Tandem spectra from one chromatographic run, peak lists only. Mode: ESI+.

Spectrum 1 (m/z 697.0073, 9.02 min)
115.076,25|117.092,58|175.135,37|186.126,34|337.123,24|
371.253,29|384.333,100|389.256,24|401.357,37|447.286,42|
505.340,35|506.376,21|563.369,19|621.431,32|665.606,27|
679.468,28|693.419,18|693.505,26|694.455,27|695.440,45

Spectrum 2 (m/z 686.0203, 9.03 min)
115.077,86|117.093,89|157.105,28|157.122,29|175.136,76|
233.178,37|255.160,22|313.206,40|331.215,55|371.242,21|
387.243,30|389.261,100|429.291,21|445.282,33|447.297,73|
448.303,24|503.322,29|505.338,82|506.343,23|563.387,48|
621.430,54|679.470,52

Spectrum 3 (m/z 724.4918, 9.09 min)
117.092,86|133.088,53|175.076,51|187.101,69|323.090,55|
367.118,96|401.283,70|621.340,73|721.472,100

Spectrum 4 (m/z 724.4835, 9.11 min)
89.062,5|133.085,5|157.128,7|175.133,5|323.092,11|
401.290,5|415.308,8|447.297,4|505.340,7|593.351,5|
621.330,11|621.428,5|622.334,7|721.480,9|721.598,5|
722.474,7|724.480,100

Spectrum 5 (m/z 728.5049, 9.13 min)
117.094,3|175.134,1|186.131,1|365.152,1|389.251,1|
447.293,2|505.341,1|563.399,2|679.480,1|724.486,1|
724.980,6|725.495,13|725.606,1|725.841,16|725.977,2|
726.176,11|726.501,4|726.836,2|728.507,100

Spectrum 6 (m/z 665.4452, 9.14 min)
87.047,3|99.083,2|115.080,2|117.093,2|146.984,2|
175.129,2|279.064,4|313.238,6|314.243,2|323.091,8|
325.199,3|357.266,16|358.269,3|365.138,7|393.208,8|
401.295,10|419.225,3|437.235,5|662.443,10|662.949,7|
663.472,16|665.446,100

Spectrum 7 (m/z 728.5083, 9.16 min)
117.093,1|175.136,1|186.125,1|244.169,1|389.256,1|
447.299,1|505.342,1|563.385,1|621.427,1|679.468,1|
724.972,2|725.500,7|725.580,1|725.840,6|726.177,5|
726.510,3|726.845,1|728.507,100

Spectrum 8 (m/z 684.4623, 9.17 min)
87.046,2|295.013,2|337.110,3|338.109,4|339.113,2|
364.361,5|365.143,6|365.367,2|366.146,8|367.148,4|
381.391,14|382.396,3|645.637,10|646.644,7|647.650,2|
661.965,4|663.654,2|680.951,9|681.463,10|681.943,2|
684.464,100

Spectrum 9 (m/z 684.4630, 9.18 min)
87.048,3|117.092,2|203.131,2|337.109,3|338.114,4|
339.113,2|364.360,2|365.141,5|366.143,5|367.143,6|
381.387,16|382.390,3|645.637,7|646.641,10|661.459,6|
661.975,3|680.453,2|680.949,14|681.458,9|681.954,5|
682.459,4|684.460,100

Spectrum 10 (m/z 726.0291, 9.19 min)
115.077,7|117.092,31|157.124,8|175.135,27|186.128,17|
215.150,9|233.180,17|331.218,9|337.111,14|371.242,9|
389.255,26|409.267,8|447.298,27|448.304,8|505.339,20|
563.387,25|621.426,20|679.478,14|723.401,31|723.485,100|
724.399,14|724.486,82

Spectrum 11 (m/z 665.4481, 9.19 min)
87.046,3|108.089,3|117.095,4|146.983,5|175.133,3|
279.064,8|313.240,5|323.087,4|325.203,4|357.265,12|
358.271,5|365.139,8|366.147,2|393.209,3|401.292,6|
577.388,3|662.440,7|662.947,6|663.473,17|665.445,100

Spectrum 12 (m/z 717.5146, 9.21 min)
115.077,53|117.093,87|157.105,34|175.135,51|186.125,29|
233.177,39|313.202,32|331.215,31|387.242,25|389.256,69|
445.284,22|447.299,90|448.297,25|503.325,21|505.340,100|
561.367,19|563.386,54|564.387,25|621.427,53|622.431,23|
679.472,49|680.476,20

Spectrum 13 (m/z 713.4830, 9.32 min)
108.088,5|115.075,6|117.091,6|137.106,4|175.136,3|
195.151,2|357.264,3|387.242,3|389.255,4|445.283,4|
447.300,5|448.314,2|503.322,2|505.339,4|563.386,6|
564.387,3|619.412,3|621.433,4|679.464,4|710.475,14|
711.436,7|713.482,100

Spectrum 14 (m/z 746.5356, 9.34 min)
99.082,17|115.076,17|117.093,59|157.107,49|175.135,50|
186.128,41|233.177,33|313.201,23|331.211,22|389.255,79|
447.299,100|448.304,26|505.340,90|506.340,20|563.384,65|
621.425,56|622.431,22|679.470,34|680.466,15|737.503,30|
738.519,16|744.851,20

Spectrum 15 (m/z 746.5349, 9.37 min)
99.082,19|115.077,31|117.093,100|157.106,43|175.135,62|
186.127,37|233.177,35|313.203,32|331.213,36|389.256,89|
447.297,100|448.297,22|505.340,76|506.348,25|563.382,71|
564.393,19|619.414,21|621.426,57|622.435,18|679.466,49|
680.473,19|737.507,49

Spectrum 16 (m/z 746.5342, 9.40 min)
115.077,59|117.092,100|157.106,30|157.123,33|175.135,69|
186.126,36|233.178,46|313.205,33|331.213,40|371.246,24|
387.237,24|389.255,98|445.284,29|447.299,99|448.298,22|
505.340,99|506.343,34|563.381,87|621.426,72|622.432,28|
679.469,78|737.510,42

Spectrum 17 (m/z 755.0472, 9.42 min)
101.096,12|115.079,16|117.091,17|157.103,11|186.126,12|
313.203,16|331.218,12|389.255,28|390.258,11|401.286,12|
445.240,11|447.301,46|448.296,14|503.324,12|505.342,48|
563.379,20|564.381,14|621.425,41|679.464,28|737.502,17|
751.549,13|753.496,100

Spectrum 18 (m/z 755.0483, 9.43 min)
115.076,12|117.093,18|156.100,14|157.105,21|175.130,9|
186.127,11|233.177,11|323.090,7|331.214,9|337.108,8|
389.259,25|445.279,9|447.301,25|505.340,18|506.345,7|
563.382,17|564.384,18|621.429,19|679.475,15|737.508,14|
751.526,17|753.497,100

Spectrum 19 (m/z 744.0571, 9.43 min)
115.077,75|117.092,81|157.107,29|157.125,32|175.134,56|
186.124,37|313.204,24|331.215,28|387.238,26|389.256,92|
445.280,45|447.296,100|448.303,33|503.324,31|505.340,85|
561.364,31|563.383,76|621.425,60|622.426,26|679.469,60|
737.508,50|742.506,73

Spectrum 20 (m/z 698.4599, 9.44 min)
337.111,3|417.235,3|591.371,3|675.450,9|675.955,5|
698.458,100

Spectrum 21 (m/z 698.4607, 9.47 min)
384.328,5|533.335,4|675.451,5|675.955,5|698.460,100

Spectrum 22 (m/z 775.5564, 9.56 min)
99.082,27|115.076,29|117.093,75|157.109,33|157.121,40|
175.136,63|186.125,37|233.178,40|313.202,31|331.211,25|
371.244,26|389.255,78|447.299,100|448.297,24|505.339,78|
561.370,23|563.384,75|621.426,74|622.430,30|679.464,58|
680.473,27|737.509,43

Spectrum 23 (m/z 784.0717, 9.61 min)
99.082,31|115.077,27|117.093,48|157.110,32|175.135,22|
186.126,53|215.147,27|233.179,36|313.200,31|337.099,32|
389.254,58|445.283,22|447.293,75|505.342,90|506.351,29|
563.383,100|564.376,22|621.421,46|679.460,47|725.496,24|
725.831,28|737.509,41

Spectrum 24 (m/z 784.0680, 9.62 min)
99.080,37|115.076,37|117.093,100|157.126,30|175.132,49|
186.127,56|233.176,53|244.170,29|337.109,41|389.253,39|
445.277,26|447.300,57|448.294,26|505.337,85|506.345,33|
563.382,91|564.387,37|621.423,100|679.470,82|680.474,26|
737.513,42|738.515,26

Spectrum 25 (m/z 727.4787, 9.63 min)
87.045,11|108.088,9|115.076,8|117.093,13|157.122,10|
166.132,5|175.135,8|337.112,4|447.304,5|563.377,4|
621.423,4|679.468,4|704.473,9|724.497,6|725.160,4|
725.450,4|725.507,28|725.836,34|727.481,100

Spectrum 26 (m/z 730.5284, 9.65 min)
87.045,5|108.087,4|115.077,4|117.092,12|137.110,9|
157.121,4|175.131,6|177.121,4|186.125,7|215.147,6|
224.174,4|233.175,7|389.249,7|563.382,6|621.424,6|
704.471,4|704.978,6|727.389,4|727.480,100|727.978,88|
728.481,44|728.982,11

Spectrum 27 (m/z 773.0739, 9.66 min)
115.077,19|117.092,21|157.124,9|175.134,13|185.117,7|
186.125,9|233.176,9|313.201,8|331.212,10|387.239,11|
389.256,19|445.279,11|447.298,20|503.321,11|505.341,21|
506.347,11|561.366,8|563.381,20|621.424,19|679.464,14|
737.511,11|771.522,100

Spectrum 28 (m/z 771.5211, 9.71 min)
87.046,3|115.077,6|117.091,7|157.102,2|157.124,4|
175.136,5|311.184,2|313.203,3|331.207,2|387.240,3|
389.255,6|445.287,2|447.296,8|503.320,4|505.340,6|
563.385,4|619.405,2|621.428,5|679.467,6|737.508,4|
768.515,3|771.522,100

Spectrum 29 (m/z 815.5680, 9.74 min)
115.073,1|117.092,2|157.106,1|157.125,1|175.131,1|
186.126,1|215.150,1|244.168,1|313.207,1|331.216,1|
337.102,1|389.252,1|447.293,1|505.340,3|554.379,1|
563.380,2|621.422,1|679.477,2|680.469,1|737.512,1|
738.518,1|815.569,100

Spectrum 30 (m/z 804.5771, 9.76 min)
115.076,27|117.093,65|157.104,35|157.124,46|175.135,69|
186.125,49|233.178,28|313.203,30|331.215,25|389.255,75|
447.299,100|448.302,30|505.338,80|506.343,27|563.380,73|
621.425,71|679.467,53|680.469,24|737.508,46|738.510,33|
745.188,26|795.551,33

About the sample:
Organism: Homo sapiens
Acquired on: maXis
Preparation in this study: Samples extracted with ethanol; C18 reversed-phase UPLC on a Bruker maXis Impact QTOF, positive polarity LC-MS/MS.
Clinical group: healthy late preterm infant
Material: skin swab
Method: C18 RP-UPLC maXis Impact positive mode
Keywords: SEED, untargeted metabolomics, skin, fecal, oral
